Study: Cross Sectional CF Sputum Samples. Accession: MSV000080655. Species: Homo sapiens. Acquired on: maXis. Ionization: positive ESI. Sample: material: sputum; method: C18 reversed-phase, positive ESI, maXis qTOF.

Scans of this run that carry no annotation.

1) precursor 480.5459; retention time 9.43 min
58.072 -> I=111
133.056 -> I=120
148.931 -> I=111
162.992 -> I=131
201.069 -> I=111
210.087 -> I=90
219.085 -> I=171
244.845 -> I=152
256.286 -> I=148
262.253 -> I=164
277.066 -> I=99
302.215 -> I=99
308.321 -> I=88
322.253 -> I=122
337.098 -> I=104
343.121 -> I=102
348.222 -> I=106
353.831 -> I=108
423.298 -> I=97
464.517 -> I=102
477.694 -> I=88
480.547 -> I=999

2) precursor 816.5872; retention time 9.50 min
118.070 -> I=77
120.950 -> I=88
146.966 -> I=128
164.980 -> I=88
181.983 -> I=84
184.062 -> I=999
185.065 -> I=82
225.810 -> I=80
327.046 -> I=74
339.955 -> I=85
341.286 -> I=93
440.867 -> I=80
605.534 -> I=89
631.478 -> I=78
647.145 -> I=77
697.453 -> I=84
757.518 -> I=140
758.520 -> I=121
758.646 -> I=78
813.623 -> I=80
814.615 -> I=89
816.585 -> I=158

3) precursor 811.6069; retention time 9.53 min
106.029 -> I=69
107.031 -> I=72
143.079 -> I=85
146.968 -> I=96
161.082 -> I=74
184.062 -> I=999
185.065 -> I=285
187.074 -> I=72
207.987 -> I=217
252.854 -> I=74
337.273 -> I=106
339.284 -> I=114
341.297 -> I=79
352.796 -> I=92
524.910 -> I=77
627.525 -> I=117
628.535 -> I=72
725.630 -> I=73
747.539 -> I=91
757.525 -> I=99
808.572 -> I=114
809.586 -> I=177

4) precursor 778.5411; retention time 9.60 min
146.966 -> I=293
184.061 -> I=999
240.238 -> I=81
312.321 -> I=85
313.270 -> I=83
360.262 -> I=101
361.272 -> I=138
387.283 -> I=242
389.297 -> I=92
390.305 -> I=130
418.306 -> I=81
595.468 -> I=160
597.490 -> I=93
598.483 -> I=85
613.537 -> I=110
637.569 -> I=83
683.012 -> I=84
718.451 -> I=84
719.470 -> I=218
721.481 -> I=113
776.538 -> I=89
778.542 -> I=219

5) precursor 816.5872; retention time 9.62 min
135.094 -> I=154
139.070 -> I=193
146.976 -> I=249
182.083 -> I=165
184.062 -> I=999
185.060 -> I=168
186.113 -> I=137
242.834 -> I=130
501.022 -> I=140
529.264 -> I=137
559.435 -> I=135
573.485 -> I=144
627.528 -> I=144
629.551 -> I=149
633.519 -> I=228
637.457 -> I=140
666.453 -> I=137
757.520 -> I=510
758.524 -> I=291
759.533 -> I=186
775.521 -> I=144
816.587 -> I=177

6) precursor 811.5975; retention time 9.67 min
85.082 -> I=98
97.081 -> I=68
146.985 -> I=66
184.062 -> I=999
185.066 -> I=144
207.990 -> I=179
208.878 -> I=67
208.993 -> I=63
258.948 -> I=76
285.206 -> I=64
341.316 -> I=68
610.961 -> I=81
621.273 -> I=67
625.512 -> I=113
626.516 -> I=118
627.532 -> I=87
628.537 -> I=92
666.505 -> I=63
749.505 -> I=66
757.510 -> I=74
808.568 -> I=85
811.603 -> I=130

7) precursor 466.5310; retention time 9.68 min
87.958 -> I=100
125.080 -> I=92
130.003 -> I=70
135.098 -> I=94
197.044 -> I=119
210.135 -> I=79
212.123 -> I=107
212.184 -> I=66
214.251 -> I=126
215.125 -> I=119
215.245 -> I=71
216.984 -> I=83
225.082 -> I=117
237.991 -> I=92
239.136 -> I=81
242.286 -> I=66
243.116 -> I=109
250.971 -> I=87
265.259 -> I=66
315.812 -> I=85
319.170 -> I=87
466.531 -> I=999

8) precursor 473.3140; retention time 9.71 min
80.031 -> I=112
140.058 -> I=138
147.100 -> I=108
175.896 -> I=104
178.952 -> I=104
222.245 -> I=106
249.062 -> I=386
250.066 -> I=191
251.068 -> I=128
251.831 -> I=132
277.858 -> I=114
283.248 -> I=126
305.127 -> I=869
305.848 -> I=102
306.121 -> I=343
313.319 -> I=95
348.942 -> I=100
361.186 -> I=999
362.189 -> I=514
417.259 -> I=102
418.257 -> I=144
471.324 -> I=171

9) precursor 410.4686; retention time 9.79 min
147.916 -> I=62
151.996 -> I=94
184.872 -> I=58
185.118 -> I=65
186.207 -> I=76
189.001 -> I=122
191.133 -> I=67
206.126 -> I=62
218.905 -> I=73
228.121 -> I=89
238.202 -> I=70
247.099 -> I=78
276.262 -> I=65
284.195 -> I=67
284.806 -> I=61
301.137 -> I=62
343.216 -> I=78
349.131 -> I=73
367.390 -> I=62
382.117 -> I=62
395.313 -> I=98
410.467 -> I=999

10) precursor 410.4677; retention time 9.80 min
121.087 -> I=73
137.042 -> I=98
184.880 -> I=97
214.248 -> I=89
215.093 -> I=62
223.120 -> I=76
230.252 -> I=56
234.081 -> I=48
236.270 -> I=46
242.270 -> I=57
267.133 -> I=76
283.111 -> I=76
321.304 -> I=64
349.194 -> I=78
355.167 -> I=60
400.735 -> I=64
410.468 -> I=999

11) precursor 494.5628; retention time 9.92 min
121.046 -> I=182
134.993 -> I=151
150.000 -> I=188
181.081 -> I=173
195.963 -> I=176
200.855 -> I=139
207.098 -> I=191
226.932 -> I=142
239.084 -> I=207
242.236 -> I=163
242.273 -> I=216
270.281 -> I=142
296.143 -> I=160
307.191 -> I=197
310.342 -> I=185
312.321 -> I=157
320.859 -> I=262
332.152 -> I=222
337.843 -> I=157
375.205 -> I=179
492.544 -> I=182
494.559 -> I=999

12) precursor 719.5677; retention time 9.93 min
86.077 -> I=76
87.024 -> I=82
104.089 -> I=74
114.128 -> I=88
132.088 -> I=85
157.112 -> I=110
184.062 -> I=999
194.992 -> I=70
216.047 -> I=85
239.237 -> I=123
262.169 -> I=81
266.283 -> I=81
277.172 -> I=72
279.252 -> I=108
311.289 -> I=68
403.981 -> I=74
413.276 -> I=71
443.275 -> I=82
451.329 -> I=70
525.885 -> I=74
577.102 -> I=88
664.443 -> I=69
